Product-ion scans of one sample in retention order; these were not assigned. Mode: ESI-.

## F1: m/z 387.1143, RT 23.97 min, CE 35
Ion m/z | Abundance
205.2416 | 11
325.0783 | 13
341.1761 | 999
368.3625 | 12
369.1397 | 17

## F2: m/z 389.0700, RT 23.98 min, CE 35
Ion m/z | Abundance
129.0385 | 42
146.9740 | 90
165.1336 | 15
172.8842 | 16
191.0940 | 999
197.0835 | 15
209.1328 | 67
266.0953 | 17
291.2886 | 20
292.9460 | 34
299.3289 | 23
341.3133 | 10
343.0893 | 202
345.0943 | 36
354.0294 | 11
358.1980 | 22
361.2572 | 23
371.1523 | 242

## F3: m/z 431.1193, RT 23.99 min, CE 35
Ion m/z | Abundance
136.9984 | 999
148.8383 | 53
160.8170 | 55
166.1890 | 83
173.8907 | 25
178.8247 | 116
190.9986 | 69
221.1721 | 25
250.0282 | 47
275.2515 | 29
279.0585 | 30
280.7802 | 15
293.1865 | 136
299.1358 | 276
300.7354 | 27
311.1948 | 166
314.3745 | 17
329.9844 | 22
334.9634 | 48
337.2700 | 21
341.2028 | 228
343.3225 | 42
355.2431 | 32
357.3292 | 26
358.9296 | 28
368.9238 | 23
385.1122 | 101
386.9164 | 44
387.6903 | 61
395.0181 | 17
397.2448 | 52
401.0842 | 44
409.2640 | 95
411.1365 | 187
412.9194 | 80
422.8994 | 92

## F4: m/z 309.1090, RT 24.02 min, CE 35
Ion m/z | Abundance
127.9426 | 654
129.0065 | 329
163.9087 | 13
180.0624 | 13
181.1366 | 47
248.8231 | 29
264.0357 | 37
266.0458 | 79
267.1233 | 25
273.0389 | 16
274.1255 | 59
292.0968 | 999
293.3434 | 25

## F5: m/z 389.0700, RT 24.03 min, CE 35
Ion m/z | Abundance
129.0649 | 56
146.8513 | 46
172.9161 | 80
190.9516 | 999
196.9888 | 76
209.1642 | 83
260.2818 | 24
303.6768 | 23
305.2906 | 15
316.1831 | 42
326.2144 | 31
327.0483 | 28
341.0085 | 19
343.2659 | 177
345.3198 | 38
351.2878 | 16
353.1830 | 45
355.1819 | 13
358.2986 | 26
361.2486 | 29
369.2914 | 13
371.0474 | 327
371.9070 | 25
380.0453 | 19

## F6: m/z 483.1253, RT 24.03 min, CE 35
Ion m/z | Abundance
171.1765 | 17
172.1366 | 30
188.1059 | 28
188.9328 | 12
197.0305 | 30
197.9955 | 18
215.1411 | 29
216.1714 | 63
237.8645 | 12
241.0218 | 167
242.0777 | 200
259.1882 | 61
259.9921 | 73
285.1775 | 93
285.9746 | 45
303.1435 | 608
304.1808 | 999
354.6594 | 10
368.0765 | 26
369.2037 | 23
381.3419 | 11
393.9735 | 18
396.0449 | 23
409.2588 | 13
438.1957 | 19
439.8371 | 14
465.1555 | 19
466.1568 | 123
475.5198 | 29

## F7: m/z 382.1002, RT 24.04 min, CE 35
Ion m/z | Abundance
114.8755 | 91
133.9395 | 203
195.0536 | 39
205.9916 | 999
232.0632 | 44
250.1488 | 540
251.2793 | 12
266.0853 | 264
266.7894 | 11
286.0391 | 30
290.2475 | 25
291.0993 | 27
294.2726 | 24
321.3494 | 62
336.1804 | 36
339.0089 | 38
346.0363 | 30
362.1255 | 34
363.3145 | 39
364.1313 | 147
365.0691 | 36

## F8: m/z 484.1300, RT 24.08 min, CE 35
Ion m/z | Abundance
146.1441 | 13
146.8620 | 11
170.0365 | 15
171.0925 | 19
171.9498 | 10
172.9731 | 13
186.9643 | 44
188.0503 | 37
215.0064 | 33
216.0028 | 43
241.0350 | 86
242.0335 | 121
259.0679 | 86
260.1499 | 134
285.0197 | 53
286.1184 | 63
303.0632 | 941
304.0959 | 999
368.1935 | 19
369.2546 | 12
448.0298 | 11
465.1185 | 81
466.2418 | 124

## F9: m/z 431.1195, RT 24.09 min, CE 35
Ion m/z | Abundance
136.9384 | 999
179.0549 | 187
192.7765 | 17
208.8599 | 35
239.2586 | 12
251.2307 | 37
255.0607 | 22
269.8788 | 139
283.1263 | 46
286.0522 | 126
293.2207 | 12
299.0771 | 296
311.2428 | 79
315.0355 | 24
335.1866 | 48
341.2338 | 562
344.0143 | 46
347.1478 | 30
357.1435 | 120
357.8034 | 57
369.0390 | 19
373.1974 | 19
385.1572 | 73
386.3022 | 47
387.2900 | 38
390.7974 | 23
393.9175 | 39
395.1320 | 36
395.9372 | 55
411.1220 | 207
412.3378 | 127
413.2274 | 60
414.1021 | 36

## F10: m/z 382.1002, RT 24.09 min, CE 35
Ion m/z | Abundance
115.0070 | 14
134.0644 | 213
162.1880 | 45
206.0452 | 999
232.0486 | 33
250.0246 | 339
266.1161 | 209
285.0993 | 38
291.2321 | 16
309.0819 | 10
321.2303 | 28
322.3633 | 23
323.9397 | 16
334.0130 | 10
335.1545 | 14
336.2713 | 30
337.3871 | 10
338.0190 | 21
346.2290 | 11
363.2901 | 57
364.2206 | 51

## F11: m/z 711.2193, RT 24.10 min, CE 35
Ion m/z | Abundance
362.8467 | 438
402.0652 | 469
580.0800 | 209
596.2462 | 483
614.4880 | 457
628.9102 | 138
650.9808 | 173
654.8460 | 725
666.1595 | 999
675.9109 | 162
694.2665 | 219

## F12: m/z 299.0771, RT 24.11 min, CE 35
Ion m/z | Abundance
136.9864 | 999
184.0339 | 66
185.9170 | 87
190.8799 | 22
193.1019 | 59
200.2232 | 32
202.9039 | 29
204.0794 | 17
207.0095 | 68
212.8951 | 95
252.9885 | 336
262.1456 | 78
262.9346 | 52
265.1430 | 40
281.0847 | 23

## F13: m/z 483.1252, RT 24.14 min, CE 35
Ion m/z | Abundance
143.9730 | 13
145.0966 | 13
146.0124 | 16
170.1031 | 11
187.0562 | 29
188.1076 | 27
197.2104 | 15
198.1760 | 37
215.2367 | 59
216.1161 | 61
241.2882 | 135
242.2004 | 87
259.1478 | 50
260.1800 | 143
285.0123 | 62
286.1877 | 35
303.1017 | 504
304.1127 | 999
311.3286 | 13
367.1835 | 25
368.2043 | 18
369.0554 | 32
466.0970 | 247

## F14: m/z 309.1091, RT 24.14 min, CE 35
Ion m/z | Abundance
127.9057 | 999
167.0399 | 35
180.1221 | 21
247.0959 | 23
263.2221 | 24
265.1534 | 10
273.0934 | 14
291.1320 | 834

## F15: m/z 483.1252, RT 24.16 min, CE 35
Ion m/z | Abundance
144.1876 | 15
188.0144 | 84
189.1129 | 38
197.1573 | 12
215.2509 | 71
216.1601 | 88
217.2302 | 13
241.0910 | 118
242.0863 | 90
243.1392 | 80
259.1280 | 90
260.1019 | 90
261.0998 | 29
285.0464 | 35
285.9493 | 35
287.0649 | 22
303.0739 | 613
304.1629 | 999
305.1583 | 723
311.1902 | 14
341.3468 | 25
350.1456 | 23
369.2863 | 10
397.2224 | 11
411.1115 | 25
424.9028 | 14
440.8728 | 35
449.1230 | 13
466.3643 | 77
467.2753 | 173

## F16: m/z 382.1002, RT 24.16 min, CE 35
Ion m/z | Abundance
114.9068 | 44
133.9944 | 206
188.1110 | 20
206.0157 | 999
219.1130 | 11
232.1736 | 52
243.2539 | 11
250.0518 | 230
266.2284 | 120
289.0259 | 22
290.0815 | 27
327.3184 | 16
336.0945 | 68
339.1895 | 18
354.9665 | 27
363.9252 | 75

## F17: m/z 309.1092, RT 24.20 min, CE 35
Ion m/z | Abundance
127.9239 | 999
166.9268 | 24
180.1197 | 26
262.9834 | 21
265.0742 | 13
273.2861 | 20
289.2055 | 10
291.1542 | 850

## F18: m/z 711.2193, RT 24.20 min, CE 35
Ion m/z | Abundance
363.1683 | 90
391.3452 | 34
400.7668 | 174
485.3027 | 52
493.0164 | 83
505.2882 | 45
508.1688 | 112
540.8248 | 80
556.1310 | 187
572.2299 | 66
579.9179 | 73
637.0234 | 51
646.7679 | 72
665.2989 | 999
665.9117 | 44
673.0200 | 148
675.5704 | 66
679.1255 | 86
692.7274 | 133
693.4240 | 130

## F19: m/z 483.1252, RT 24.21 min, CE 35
Ion m/z | Abundance
146.0705 | 14
171.0413 | 21
172.1205 | 16
187.1462 | 44
188.0813 | 19
197.2186 | 34
198.2477 | 23
215.1087 | 111
216.2305 | 31
217.1245 | 62
241.1488 | 55
242.1205 | 60
243.1899 | 51
259.0792 | 117
260.0656 | 74
261.1351 | 75
285.0235 | 53
286.1383 | 40
287.0346 | 23
303.1229 | 820
304.1068 | 872
305.1299 | 999
341.1577 | 19
368.1527 | 21
369.3257 | 15
369.9525 | 11
466.0036 | 52
467.1707 | 257

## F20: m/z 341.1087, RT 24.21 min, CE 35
Ion m/z | Abundance
100.8832 | 107
106.8765 | 13
113.0317 | 344
115.0908 | 12
119.0618 | 161
127.9326 | 20
130.8588 | 27
143.0176 | 65
148.8123 | 115
161.0587 | 258
178.9477 | 999
185.1440 | 40
236.9934 | 40
243.0502 | 44
255.2604 | 14
281.3187 | 19
283.0592 | 20
295.2886 | 29
297.2810 | 125
303.2010 | 29
304.7867 | 156
311.7408 | 25
313.1387 | 38
321.3126 | 18
322.9005 | 44

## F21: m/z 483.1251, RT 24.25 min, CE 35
Ion m/z | Abundance
144.0582 | 15
145.0228 | 29
170.0325 | 14
171.9958 | 33
187.0891 | 44
187.9745 | 45
189.0453 | 14
197.0421 | 27
198.0709 | 15
215.0688 | 69
216.1496 | 80
217.0995 | 48
241.0927 | 103
242.0601 | 114
243.1809 | 54
259.1072 | 90
260.1780 | 89
261.2423 | 100
285.1797 | 20
286.1816 | 37
287.0248 | 19
303.0569 | 904
304.1325 | 999
305.0771 | 883
311.1182 | 12
341.1920 | 30
369.1645 | 38
370.0888 | 15
438.8518 | 14
466.1726 | 52
467.1996 | 185

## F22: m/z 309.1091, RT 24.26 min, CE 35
Ion m/z | Abundance
127.9081 | 999
166.9887 | 18
180.0586 | 37
217.1832 | 12
246.8878 | 19
263.1502 | 41
273.2697 | 13
291.0965 | 814

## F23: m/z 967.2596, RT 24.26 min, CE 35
Ion m/z | Abundance
483.3138 | 999
576.1433 | 300
806.9379 | 599

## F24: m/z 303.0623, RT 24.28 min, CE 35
Ion m/z | Abundance
114.9213 | 80
125.9659 | 67
145.9640 | 12
169.8170 | 38
172.0577 | 93
187.0242 | 67
188.0728 | 44
205.0607 | 15
215.1003 | 552
240.8725 | 45
257.1093 | 41
259.0638 | 999
269.1256 | 17
284.2722 | 22
285.1036 | 67

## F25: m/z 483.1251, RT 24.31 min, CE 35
Ion m/z | Abundance
172.0675 | 12
187.0112 | 42
215.1545 | 67
241.0434 | 88
259.1911 | 114
285.0545 | 38
303.0760 | 999
367.2078 | 14
465.1401 | 92

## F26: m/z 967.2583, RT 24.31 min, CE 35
Ion m/z | Abundance
303.1707 | 999
421.0223 | 616
483.5580 | 198
657.2172 | 524
680.9828 | 186
733.1182 | 686
744.6935 | 333
905.3339 | 301
909.8214 | 799
929.0777 | 352
946.9769 | 394
948.6567 | 907

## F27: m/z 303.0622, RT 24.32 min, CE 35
Ion m/z | Abundance
114.8951 | 97
125.9867 | 50
144.0523 | 22
145.9640 | 11
169.8940 | 32
172.0978 | 70
187.0873 | 151
188.1462 | 48
197.1108 | 10
201.1161 | 10
215.1508 | 683
241.1125 | 95
256.8667 | 34
259.1187 | 999
269.2356 | 24
284.3398 | 20
285.1082 | 79

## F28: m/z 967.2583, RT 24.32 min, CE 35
Ion m/z | Abundance
787.3859 | 764
805.6164 | 781
931.7833 | 515
949.6189 | 999

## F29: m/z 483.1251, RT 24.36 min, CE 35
Ion m/z | Abundance
144.0592 | 12
146.0408 | 10
172.0622 | 12
187.0694 | 34
197.1410 | 16
215.1326 | 72
241.1363 | 101
259.1505 | 106
285.0443 | 38
303.0573 | 999
367.0975 | 15
368.1923 | 13
465.2435 | 108

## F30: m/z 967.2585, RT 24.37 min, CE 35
Ion m/z | Abundance
482.9102 | 434
657.0402 | 479
867.2509 | 721
890.4304 | 552
898.6535 | 999
920.9306 | 275
928.5342 | 602
948.7988 | 382

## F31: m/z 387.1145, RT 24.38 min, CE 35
Ion m/z | Abundance
249.1240 | 11
303.0339 | 13
341.2088 | 999
369.2473 | 29

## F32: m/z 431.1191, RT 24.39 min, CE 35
Ion m/z | Abundance
135.0486 | 44
136.9305 | 999
150.8255 | 76
160.9717 | 21
162.8432 | 30
179.0306 | 66
191.0999 | 57
205.2640 | 59
225.9164 | 25
231.0064 | 27
233.0596 | 17
252.8403 | 59
269.2511 | 12
270.0311 | 13
293.1658 | 163
299.1568 | 358
304.9721 | 29
311.0970 | 129
316.2067 | 45
317.2837 | 22
341.1441 | 85
342.9503 | 26
345.1468 | 79
346.4128 | 41
359.4034 | 39
385.1207 | 298
387.1593 | 131
411.1107 | 55
412.9059 | 177

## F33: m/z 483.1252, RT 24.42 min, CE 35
Ion m/z | Abundance
144.0336 | 10
187.0474 | 33
197.0662 | 15
215.1355 | 63
241.1464 | 112
259.1035 | 120
285.0983 | 41
303.0845 | 999
367.2407 | 14
465.1787 | 102

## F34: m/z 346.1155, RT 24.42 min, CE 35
Ion m/z | Abundance
124.0313 | 28
160.1272 | 78
174.0450 | 51
189.1665 | 23
203.1100 | 126
211.0191 | 15
214.0358 | 999
217.2372 | 17
228.9904 | 14
231.0739 | 75
232.0716 | 13
257.1076 | 556
259.1149 | 115
283.8020 | 42
285.1102 | 13
300.1485 | 193
302.2593 | 272
303.1216 | 54
328.1392 | 106

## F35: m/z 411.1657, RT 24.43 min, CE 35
Ion m/z | Abundance
125.1247 | 31
142.9492 | 24
221.0918 | 56
231.0521 | 39
233.0419 | 30
235.2629 | 35
245.3012 | 60
249.2806 | 62
251.1431 | 20
261.3119 | 84
263.3165 | 22
267.3003 | 55
269.0867 | 29
275.1901 | 151
277.2236 | 87
287.2055 | 331
295.2755 | 679
300.9954 | 36
303.2079 | 21
305.3178 | 372
308.3143 | 18
309.2219 | 92
310.1088 | 25
319.3150 | 23
321.2218 | 112
327.0918 | 27
331.2057 | 57
339.2595 | 999
340.2737 | 18
349.2814 | 665
356.9464 | 29
365.2656 | 80
367.2608 | 675
375.2764 | 102
393.2353 | 945
394.3589 | 58

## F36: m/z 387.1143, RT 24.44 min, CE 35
Ion m/z | Abundance
239.1573 | 12
300.8111 | 10
341.2605 | 999

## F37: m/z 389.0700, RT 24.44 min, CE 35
Ion m/z | Abundance
128.9204 | 23
146.9567 | 175
172.8598 | 259
191.0257 | 999
197.0791 | 64
209.0911 | 72
226.9745 | 46
227.9521 | 15
241.9749 | 14
249.2975 | 28
274.9205 | 24
286.1766 | 13
291.0530 | 29
303.2728 | 13
312.1751 | 51
314.7346 | 22
316.9551 | 46
337.2937 | 70
341.2716 | 112
342.0946 | 29
343.0916 | 479
345.2350 | 67
345.9740 | 38
352.9085 | 130
371.1208 | 779
372.0479 | 40

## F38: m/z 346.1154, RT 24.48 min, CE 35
Ion m/z | Abundance
123.9397 | 103
160.0764 | 26
174.1541 | 47
176.0615 | 25
189.0053 | 10
195.9370 | 23
198.1332 | 12
203.0532 | 104
211.2575 | 14
214.0745 | 999
215.2407 | 11
228.9017 | 16
231.0158 | 35
241.1895 | 50
257.1073 | 487
259.1121 | 158
259.8466 | 14
274.0746 | 20
284.1360 | 61
300.1818 | 110
302.1502 | 243
303.1080 | 42
310.0244 | 16
313.9600 | 13
317.9484 | 26
328.2226 | 132

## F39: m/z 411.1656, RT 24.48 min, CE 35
Ion m/z | Abundance
199.1246 | 12
213.0518 | 25
221.0770 | 35
229.0189 | 17
231.1752 | 40
233.1869 | 28
235.2975 | 51
239.0994 | 12
249.1469 | 92
261.0208 | 67
263.1417 | 43
267.0861 | 47
270.9606 | 13
275.2488 | 95
285.1160 | 28
287.2069 | 326
287.9575 | 26
293.0103 | 20
294.1533 | 13
295.1903 | 580
305.3008 | 163
306.1253 | 21
307.0279 | 37
309.0431 | 88
321.1548 | 40
323.2426 | 36
324.3837 | 12
331.0736 | 120
339.2621 | 841
349.2967 | 825
355.0734 | 13
361.0550 | 15
365.1560 | 31
367.3073 | 456
375.2628 | 38
393.2936 | 999

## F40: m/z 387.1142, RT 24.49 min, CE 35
Ion m/z | Abundance
341.2354 | 999
342.0101 | 15
342.8558 | 11
369.0026 | 11

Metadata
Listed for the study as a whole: food metagenome, blank sample
MS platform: LTQ-FT (Thermo Fisher Scientific)
Sample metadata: food: Tofu; organism: food metagenome
Study: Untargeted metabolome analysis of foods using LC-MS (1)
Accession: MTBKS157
